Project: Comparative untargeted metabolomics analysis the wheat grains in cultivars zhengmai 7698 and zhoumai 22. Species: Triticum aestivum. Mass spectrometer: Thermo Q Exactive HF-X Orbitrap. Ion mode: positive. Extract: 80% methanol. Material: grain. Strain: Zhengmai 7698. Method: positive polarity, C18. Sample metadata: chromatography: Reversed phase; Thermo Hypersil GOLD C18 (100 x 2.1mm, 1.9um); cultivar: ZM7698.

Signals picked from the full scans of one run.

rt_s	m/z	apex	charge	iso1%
707	378.8950	4.5e6	-	-
707	426.7568	4.0e6	-	-
707	456.2171	3.8e6	-	-
707	407.7554	3.3e6	-	-
708	149.0208	2.0e7	-	-
708	491.2200	2.0e7	-	-
708	521.1963	1.4e7	2	54
708	563.1725	5.3e6	-	-
708	164.9812	3.9e6	-	-
708	529.1827	3.5e6	-	-
708	655.4664	3.3e6	-	-
708	116.9909	1.6e7	-	-
708	392.8740	9.0e6	-	-
708	490.8058	6.2e6	-	-
708	533.1962	5.9e6	2	75
708	559.3671	5.0e6	-	-
708	464.2034	4.0e6	-	-
708	424.9000	3.7e6	-	-
709	449.3181	1.4e7	1	33
709	472.7342	3.5e6	-	-
709	148.9802	6.7e6	-	-
709	149.0451	6.6e6	-	-
709	116.9639	5.5e6	-	-
709	255.0209	4.0e6	-	-
709	149.0388	3.5e6	-	-
710	295.9458	7.1e6	-	-
710	312.9218	4.4e6	-	-
710	398.8991	3.6e6	-	-
711	236.9152	7.0e6	-	-
711	295.9600	5.0e6	-	-
711	233.0005	3.9e6	-	-
711	366.8735	3.7e6	-	-
711	184.9792	3.5e6	-	-
711	234.9582	3.3e6	-	-
712	214.9898	1.9e7	-	-
712	284.9136	1.5e7	-	-
712	268.9411	1.4e7	-	-
712	247.0163	1.1e7	-	-
712	154.9556	1.0e7	-	-
712	138.9834	9.1e6	-	-
712	344.9476	7.9e6	-	-
712	166.0025	6.3e6	-	-
712	270.9383	5.5e6	-	-
712	286.9106	4.7e6	-	-
712	171.0097	4.7e6	-	-
712	252.8876	4.6e6	-	-
712	140.9802	3.3e6	-	-
714	149.0047	1.5e7	-	-
714	116.9811	9.4e6	-	-
715	188.1759	3.4e6	-	-
